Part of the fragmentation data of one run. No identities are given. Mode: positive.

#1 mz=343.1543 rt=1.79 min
- tall, > 33 %: 105.033, 163.075
- medium, 8–33 %: 136.076, 151.075, 163.036, 164.078, 250.108, 306.135
- short, ≤ 8 %: 86.097, 106.038, 131.058, 172.076, 193.090

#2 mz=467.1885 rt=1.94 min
- tall, > 33 %: 467.189
- medium, 8–33 %: 244.090, 244.119, 259.061, 262.127, 303.050, 449.178
- short, ≤ 8 %: 203.021, 231.109, 243.082, 247.039, 287.057, 304.058, 367.189

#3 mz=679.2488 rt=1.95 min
- tall, > 33 %: 337.105, 365.136
- medium, 8–33 %: 231.113, 338.108, 366.139
- short, ≤ 8 %: 158.095, 232.113, 622.030

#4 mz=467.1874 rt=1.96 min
- tall, > 33 %: 467.189
- medium, 8–33 %: 244.088, 244.115, 259.063, 303.049
- short, ≤ 8 %: 214.084, 226.111, 243.085, 287.047, 411.170

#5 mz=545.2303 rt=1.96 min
- tall, > 33 %: 158.096, 214.086, 231.113, 337.106
- medium, 8–33 %: 159.100, 188.070, 232.115, 233.079, 338.105
- short, ≤ 8 %: 168.081, 187.124, 215.091, 231.061, 407.028

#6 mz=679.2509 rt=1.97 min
- tall, > 33 %: 337.104, 365.137
- medium, 8–33 %: 366.142
- short, ≤ 8 %: 158.094, 214.086, 231.113, 232.117, 338.107, 367.145, 622.034

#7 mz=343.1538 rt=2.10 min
- tall, > 33 %: 105.033, 163.076
- medium, 8–33 %: 155.116
- short, ≤ 8 %: 86.098, 106.035, 144.103, 163.043, 164.077

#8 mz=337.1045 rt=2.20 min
- tall, > 33 %: 337.103
- medium, 8–33 %: 120.081, 149.011, 164.108, 169.020, 210.111, 238.142
- short, ≤ 8 %: 149.061, 151.008, 167.024, 236.123, 272.148, 290.160, 300.135

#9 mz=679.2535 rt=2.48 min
- tall, > 33 %: 337.104, 365.136
- medium, 8–33 %: 338.110, 366.138
- short, ≤ 8 %: 367.145, 622.032

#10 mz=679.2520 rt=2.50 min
- tall, > 33 %: 337.105, 365.137
- medium, 8–33 %: 338.106, 366.138
- short, ≤ 8 %: 367.142, 622.034

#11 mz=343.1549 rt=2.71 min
- tall, > 33 %: 105.034, 163.074
- medium, 8–33 %: 106.038, 187.109
- short, ≤ 8 %: 149.053, 163.027, 164.081, 181.047

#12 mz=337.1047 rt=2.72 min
- tall, > 33 %: 337.104
- medium, 8–33 %: 120.080, 131.001, 149.011, 181.048
- short, ≤ 8 %: 151.014, 215.036

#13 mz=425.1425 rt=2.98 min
- tall, > 33 %: 425.141
- short, ≤ 8 %: 86.099, 131.003, 149.014, 163.041, 186.122, 213.123, 214.122, 249.032

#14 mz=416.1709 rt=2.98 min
- tall, > 33 %: 126.092, 191.070, 246.114, 264.122
- medium, 8–33 %: 123.044, 147.042, 163.076, 165.052, 192.073, 265.119, 325.107, 343.116, 416.168
- short, ≤ 8 %: 179.073, 187.109, 203.076, 221.079, 398.155

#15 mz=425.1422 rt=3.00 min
- tall, > 33 %: 425.141
- medium, 8–33 %: 131.001, 149.014, 213.122, 230.141
- short, ≤ 8 %: 153.020

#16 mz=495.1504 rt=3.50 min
- tall, > 33 %: 207.065, 331.082
- medium, 8–33 %: 179.073, 202.070, 208.069, 220.084, 315.087, 332.087, 333.095
- short, ≤ 8 %: 116.067, 157.135, 165.068, 213.120, 235.143, 297.147, 309.191, 327.190, 334.096

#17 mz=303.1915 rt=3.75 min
- tall, > 33 %: 257.007, 275.019, 285.003
- medium, 8–33 %: 84.048, 130.085, 191.036, 201.020, 203.027, 204.124, 219.034, 229.016, 230.015, 231.024, 247.025, 248.032, 258.004, 259.021

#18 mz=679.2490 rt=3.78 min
- tall, > 33 %: 337.105, 365.137
- medium, 8–33 %: 338.113, 366.139
- short, ≤ 8 %: 181.047, 367.140, 373.141

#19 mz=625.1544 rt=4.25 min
- tall, > 33 %: 622.029
- medium, 8–33 %: 540.006, 623.032
- short, ≤ 8 %: 477.989, 558.016

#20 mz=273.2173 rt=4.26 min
- tall, > 33 %: 86.097, 160.133
- medium, 8–33 %: 84.045
- short, ≤ 8 %: 85.047, 87.100, 133.103, 153.014, 161.133, 197.129

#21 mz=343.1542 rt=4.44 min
- tall, > 33 %: 105.033, 163.074
- medium, 8–33 %: 164.078
- short, ≤ 8 %: 106.039, 131.003, 167.021, 203.022, 267.035

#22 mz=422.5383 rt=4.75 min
- tall, > 33 %: 131.001, 149.013, 167.025, 173.055, 190.061, 206.091
- medium, 8–33 %: 98.974, 167.068, 180.989, 205.088, 218.088, 277.062, 289.947, 316.090, 393.977

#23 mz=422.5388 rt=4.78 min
- tall, > 33 %: 131.001, 149.012, 152.994, 167.019, 219.099
- medium, 8–33 %: 187.073, 393.971

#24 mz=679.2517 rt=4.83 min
- tall, > 33 %: 337.104, 365.136
- medium, 8–33 %: 338.107, 366.141

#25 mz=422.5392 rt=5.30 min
- tall, > 33 %: 131.002, 149.011, 167.022
- medium, 8–33 %: 98.977, 149.064, 180.991, 221.037, 329.960, 413.978

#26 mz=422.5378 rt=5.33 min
- tall, > 33 %: 131.002, 149.012
- medium, 8–33 %: 98.978, 167.021, 203.015, 413.976

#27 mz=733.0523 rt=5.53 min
- tall, > 33 %: 377.012, 622.027, 623.033, 644.008
- medium, 8–33 %: 131.002, 149.009, 167.022, 602.025, 640.999

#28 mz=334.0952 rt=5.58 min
- tall, > 33 %: 149.060
- medium, 8–33 %: 105.034, 150.062
- short, ≤ 8 %: 149.014

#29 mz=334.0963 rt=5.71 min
- tall, > 33 %: 149.059
- medium, 8–33 %: 105.034, 150.062
- short, ≤ 8 %: 106.037, 149.011, 215.021

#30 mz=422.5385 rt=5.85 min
- tall, > 33 %: 131.001, 149.012, 167.023
- medium, 8–33 %: 98.974, 112.992, 223.053, 338.000, 377.018, 393.962

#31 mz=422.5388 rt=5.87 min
- tall, > 33 %: 131.001, 149.012, 167.022, 376.514
- medium, 8–33 %: 285.494, 286.487, 307.488, 308.484, 317.497, 318.494

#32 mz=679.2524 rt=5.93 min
- tall, > 33 %: 337.105, 365.135
- medium, 8–33 %: 338.108, 366.138

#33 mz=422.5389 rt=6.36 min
- tall, > 33 %: 131.002, 149.012
- medium, 8–33 %: 98.977, 100.991, 112.991, 167.021, 180.992, 393.969

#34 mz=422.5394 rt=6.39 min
- tall, > 33 %: 131.001, 149.013, 167.021
- medium, 8–33 %: 112.992, 152.997, 180.991, 351.963, 413.982

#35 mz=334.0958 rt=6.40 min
- tall, > 33 %: 149.060
- medium, 8–33 %: 105.033, 150.062
- short, ≤ 8 %: 131.002, 149.017

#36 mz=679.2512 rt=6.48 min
- tall, > 33 %: 337.105, 365.136
- medium, 8–33 %: 338.109, 366.140
- short, ≤ 8 %: 367.142

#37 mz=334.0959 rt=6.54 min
- tall, > 33 %: 149.059
- medium, 8–33 %: 105.033, 150.064
- short, ≤ 8 %: 106.036

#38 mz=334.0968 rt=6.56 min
- tall, > 33 %: 149.060
- medium, 8–33 %: 105.034, 150.065
- short, ≤ 8 %: 131.001, 149.016, 179.000, 215.024

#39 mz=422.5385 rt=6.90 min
- tall, > 33 %: 131.001, 149.012, 167.021
- medium, 8–33 %: 134.986, 393.969

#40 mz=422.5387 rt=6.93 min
- tall, > 33 %: 131.001, 149.012
- medium, 8–33 %: 167.023, 377.012, 393.978

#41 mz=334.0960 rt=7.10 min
- tall, > 33 %: 149.060
- medium, 8–33 %: 105.034, 150.064
- short, ≤ 8 %: 106.036, 131.001, 149.011, 160.993, 169.018, 215.021

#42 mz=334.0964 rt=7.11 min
- tall, > 33 %: 149.060
- medium, 8–33 %: 105.034, 150.064
- short, ≤ 8 %: 215.023

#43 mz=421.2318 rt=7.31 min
- tall, > 33 %: 146.982, 149.012, 321.146, 419.181, 421.235
- medium, 8–33 %: 131.002, 167.022, 221.055, 322.152
- short, ≤ 8 %: 112.993, 164.995, 285.951

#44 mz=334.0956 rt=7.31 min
- tall, > 33 %: 149.060
- medium, 8–33 %: 105.034, 150.063, 197.012
- short, ≤ 8 %: 106.039, 149.014, 169.018, 179.002, 215.020

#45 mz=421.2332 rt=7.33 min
- tall, > 33 %: 131.002, 149.013, 167.020, 421.229
- medium, 8–33 %: 146.981, 221.051, 321.147

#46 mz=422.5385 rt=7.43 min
- tall, > 33 %: 131.000, 149.011, 167.025, 376.517
- medium, 8–33 %: 279.480, 309.492, 318.491, 327.499

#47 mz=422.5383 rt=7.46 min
- tall, > 33 %: 131.002, 149.011, 167.022
- medium, 8–33 %: 98.976, 112.993, 180.991, 393.976

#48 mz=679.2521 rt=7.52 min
- tall, > 33 %: 337.105, 365.136
- medium, 8–33 %: 338.109, 366.138
- short, ≤ 8 %: 367.140

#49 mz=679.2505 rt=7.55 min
- tall, > 33 %: 337.105, 365.137
- medium, 8–33 %: 338.110, 366.139
- short, ≤ 8 %: 367.143

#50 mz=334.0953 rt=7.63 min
- tall, > 33 %: 149.060
- medium, 8–33 %: 105.035, 150.064
- short, ≤ 8 %: 91.055, 149.017, 215.022, 240.272

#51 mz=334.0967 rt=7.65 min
- tall, > 33 %: 149.060
- medium, 8–33 %: 105.034, 150.063
- short, ≤ 8 %: 131.001, 149.010, 151.065, 197.011, 215.024

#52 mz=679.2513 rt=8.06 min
- tall, > 33 %: 337.104, 365.136
- medium, 8–33 %: 338.107, 366.138

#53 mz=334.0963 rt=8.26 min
- tall, > 33 %: 149.060
- medium, 8–33 %: 105.034, 150.063
- short, ≤ 8 %: 131.000

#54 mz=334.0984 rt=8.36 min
- tall, > 33 %: 149.061
- medium, 8–33 %: 105.034, 150.063
- short, ≤ 8 %: 106.037

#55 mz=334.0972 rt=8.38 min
- tall, > 33 %: 149.060
- medium, 8–33 %: 105.034
- short, ≤ 8 %: 150.062, 167.023

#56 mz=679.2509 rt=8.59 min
- tall, > 33 %: 337.105, 365.137
- medium, 8–33 %: 366.140
- short, ≤ 8 %: 338.110

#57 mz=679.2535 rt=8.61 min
- tall, > 33 %: 337.104, 365.137
- medium, 8–33 %: 338.108, 366.141

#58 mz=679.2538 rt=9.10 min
- tall, > 33 %: 337.104, 365.136
- medium, 8–33 %: 338.108, 366.139

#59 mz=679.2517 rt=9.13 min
- tall, > 33 %: 337.104, 365.136
- medium, 8–33 %: 338.108, 366.138

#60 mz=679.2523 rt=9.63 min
- tall, > 33 %: 337.105, 365.136
- medium, 8–33 %: 338.106, 366.140
- short, ≤ 8 %: 381.383, 645.628

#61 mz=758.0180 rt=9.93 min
- tall, > 33 %: 758.019
- medium, 8–33 %: 337.105, 755.451
- short, ≤ 8 %: 338.105, 365.123, 445.230, 756.501

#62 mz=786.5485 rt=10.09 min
- tall, > 33 %: 786.540
- medium, 8–33 %: 184.073, 337.102, 365.136
- short, ≤ 8 %: 284.819, 338.109, 563.377, 621.414

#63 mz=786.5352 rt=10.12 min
- tall, > 33 %: 786.540
- medium, 8–33 %: 184.072, 337.102, 365.138
- short, ≤ 8 %: 244.171, 447.288

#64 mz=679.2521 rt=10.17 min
- tall, > 33 %: 337.104, 365.137
- medium, 8–33 %: 338.107, 366.140
- short, ≤ 8 %: 367.145

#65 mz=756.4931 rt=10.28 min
- tall, > 33 %: 756.487
- medium, 8–33 %: 337.103
- short, ≤ 8 %: 338.108, 733.479

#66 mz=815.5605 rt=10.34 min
- tall, > 33 %: 815.559
- medium, 8–33 %: 337.105
- short, ≤ 8 %: 175.132, 184.071, 338.105, 365.133, 447.291, 679.465

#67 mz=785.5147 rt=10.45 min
- tall, > 33 %: 785.515
- medium, 8–33 %: 337.106
- short, ≤ 8 %: 87.048, 184.072, 338.110, 591.373

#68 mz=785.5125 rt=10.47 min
- tall, > 33 %: 785.511
- medium, 8–33 %: 337.106
- short, ≤ 8 %: 184.072, 365.135, 366.134, 762.512

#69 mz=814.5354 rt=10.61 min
- tall, > 33 %: 814.529
- medium, 8–33 %: 337.104
- short, ≤ 8 %: 157.125, 184.077, 338.111, 533.325, 591.375, 791.510, 792.029

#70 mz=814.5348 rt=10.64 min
- tall, > 33 %: 814.533
- medium, 8–33 %: 337.105
- short, ≤ 8 %: 184.075, 365.141, 475.291, 533.332, 591.371

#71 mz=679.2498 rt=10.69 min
- tall, > 33 %: 337.104, 365.136
- medium, 8–33 %: 338.108, 366.140

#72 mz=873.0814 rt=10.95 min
- tall, > 33 %: 873.080
- short, ≤ 8 %: 337.106, 365.115, 365.141, 475.284, 533.328, 591.367, 649.413, 707.445, 870.592

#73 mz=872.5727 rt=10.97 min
- tall, > 33 %: 872.578
- medium, 8–33 %: 337.104, 365.139
- short, ≤ 8 %: 707.449

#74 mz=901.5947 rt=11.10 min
- tall, > 33 %: 901.597
- medium, 8–33 %: 337.108
- short, ≤ 8 %: 87.046, 171.102, 200.122, 319.211, 341.190, 365.137, 417.252, 533.334, 591.361, 650.423, 707.453, 708.463, 765.504, 823.532, 899.113, 899.614

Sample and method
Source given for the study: food metagenome
MS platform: maXis
Preparation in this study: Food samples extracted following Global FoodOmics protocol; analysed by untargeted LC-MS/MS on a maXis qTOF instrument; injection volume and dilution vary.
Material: Lorimar 2014 80% Sangiovese, 15% Merlot, 5 % Cabernet Sauvignon-15.3% ABV
Method: dilution 1x
Data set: GFOP - subsets - Qemistree
MassIVE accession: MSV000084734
